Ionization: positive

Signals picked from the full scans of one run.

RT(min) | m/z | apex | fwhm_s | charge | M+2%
0.36 | 195.088 | 3.2e5 | 30 | - | -
0.46 | 579.477 | 3.4e4 | 16 | - | -
0.49 | 579.422 | 6.0e4 | 14 | - | -
0.49 | 103.113 | 5.7e4 | 22 | - | -
0.49 | 197.845 | 4.6e4 | 18 | - | -
0.49 | 579.372 | 4.5e4 | 22 | - | -
0.52 | 579.463 | 3.4e4 | 18 | - | -
0.68 | 143.050 | 1.7e5 | 5 | - | -
0.68 | 134.045 | 1.3e5 | 7 | - | -
0.68 | 113.532 | 9.6e4 | 5 | - | -
0.68 | 201.097 | 5.4e4 | 5 | - | -
0.68 | 130.526 | 5.3e4 | 7 | - | -
0.70 | 216.072 | 4.1e5 | 6 | 1 | 16
0.70 | 102.034 | 3.9e5 | 6 | - | -
0.70 | 157.015 | 3.4e5 | 6 | 1 | -
0.70 | 423.955 | 3.4e5 | 5 | - | -
0.70 | 188.077 | 3.2e5 | 6 | 1 | -
0.70 | 182.962 | 3.2e5 | 6 | - | -
0.70 | 249.045 | 3.0e5 | 6 | - | -
0.70 | 190.098 | 3.0e5 | 6 | - | -
0.70 | 197.041 | 3.0e5 | 6 | - | -
0.70 | 337.969 | 2.8e5 | 5 | - | -
0.70 | 410.923 | 2.1e5 | 5 | - | -
0.70 | 122.537 | 2.1e5 | 8 | - | -
0.70 | 211.093 | 2.0e5 | 5 | - | -
0.70 | 251.160 | 2.0e5 | 6 | - | -
0.70 | 187.081 | 1.9e5 | 6 | - | -
0.70 | 148.051 | 1.7e5 | 6 | - | -
0.70 | 231.035 | 1.6e5 | 5 | - | -
0.70 | 130.965 | 1.6e5 | 6 | - | -
0.70 | 191.023 | 1.4e5 | 5 | - | -
0.70 | 152.032 | 1.3e5 | 6 | - | -
0.70 | 102.970 | 1.3e5 | 6 | - | -
0.70 | 230.124 | 1.2e5 | 5 | - | -
0.70 | 412.921 | 1.2e5 | 5 | - | -
0.70 | 213.024 | 1.2e5 | 5 | - | -
0.70 | 174.025 | 1.1e5 | 6 | - | -
0.70 | 143.997 | 1.1e5 | 5 | - | -
0.70 | 113.009 | 1.0e5 | 5 | - | -
0.70 | 148.976 | 9.8e4 | 5 | - | -
0.70 | 235.102 | 9.5e4 | 5 | - | -
0.70 | 254.051 | 9.0e4 | 5 | - | -
0.70 | 184.960 | 8.7e4 | 5 | - | -
0.70 | 103.560 | 8.3e4 | 5 | - | -
0.70 | 142.071 | 8.3e4 | 5 | - | -
0.70 | 160.993 | 8.3e4 | 5 | - | -
0.70 | 149.953 | 8.1e4 | 7 | - | -
0.70 | 131.542 | 7.7e4 | 5 | - | -
0.70 | 124.041 | 6.8e4 | 5 | - | -
0.70 | 193.056 | 6.5e4 | 5 | - | -
0.70 | 129.979 | 6.5e4 | 5 | - | -
0.70 | 228.108 | 6.3e4 | 5 | - | -
0.70 | 227.984 | 6.3e4 | 5 | - | -
0.70 | 192.062 | 5.7e4 | 7 | - | -
0.70 | 188.863 | 5.6e4 | 9 | - | -
0.70 | 188.859 | 5.6e4 | 7 | - | -
0.70 | 199.038 | 5.4e4 | 5 | - | -
0.70 | 188.855 | 5.2e4 | 7 | - | -
0.70 | 579.283 | 5.0e4 | 4 | - | -
0.70 | 188.882 | 5.0e4 | 10 | - | -
0.70 | 326.596 | 4.9e4 | 8 | - | -
0.70 | 188.878 | 4.7e4 | 10 | - | -
0.70 | 579.511 | 4.4e4 | 9 | - | -
0.70 | 283.026 | 4.2e4 | 5 | - | -
0.70 | 111.006 | 3.9e4 | 5 | - | -
0.70 | 251.043 | 3.2e4 | 5 | - | -
0.70 | 163.028 | 3.1e4 | 5 | - | -
0.70 | 188.893 | 3.0e4 | 9 | - | -
0.72 | 268.948 | 3.6e5 | 6 | - | -
0.72 | 218.983 | 3.1e5 | 6 | 1 | -
0.72 | 198.940 | 2.8e5 | 6 | - | -
0.72 | 309.974 | 2.8e5 | 6 | - | -
0.72 | 382.928 | 2.6e5 | 5 | - | -
0.72 | 329.005 | 2.3e5 | 6 | - | -
0.72 | 216.950 | 1.7e5 | 5 | - | -
0.72 | 270.945 | 1.3e5 | 6 | - | -
0.72 | 286.958 | 1.1e5 | 4 | - | -
0.72 | 339.967 | 9.8e4 | 5 | - | -
0.72 | 140.962 | 9.8e4 | 6 | - | -
0.72 | 257.977 | 8.8e4 | 5 | - | -
0.72 | 205.075 | 8.1e4 | 5 | - | -
0.72 | 125.038 | 7.8e4 | 5 | - | -
0.72 | 579.362 | 4.9e4 | 6 | - | -
0.72 | 274.140 | 4.7e4 | 9 | - | -
0.72 | 579.545 | 4.4e4 | 23 | - | -
0.72 | 579.246 | 4.0e4 | 9 | - | -
0.72 | 346.957 | 3.3e4 | 9 | - | -
0.72 | 188.834 | 2.9e4 | 7 | - | -
0.74 | 160.181 | 4.0e5 | 6 | - | -
0.74 | 129.139 | 8.6e4 | 8 | - | -
0.76 | 122.922 | 1.0e5 | 5 | - | -
0.76 | 287.162 | 8.8e4 | 7 | - | -
0.76 | 429.240 | 8.7e4 | 7 | - | -
0.79 | 223.025 | 3.0e5 | 5 | - | -
0.79 | 190.912 | 2.1e5 | 5 | - | -
0.79 | 123.928 | 2.0e5 | 5 | - | -
0.79 | 106.951 | 1.8e5 | 5 | - | -
0.79 | 185.069 | 1.6e5 | 7 | - | -
0.79 | 234.181 | 1.0e5 | 9 | - | -
0.79 | 127.123 | 5.1e4 | 6 | - | -
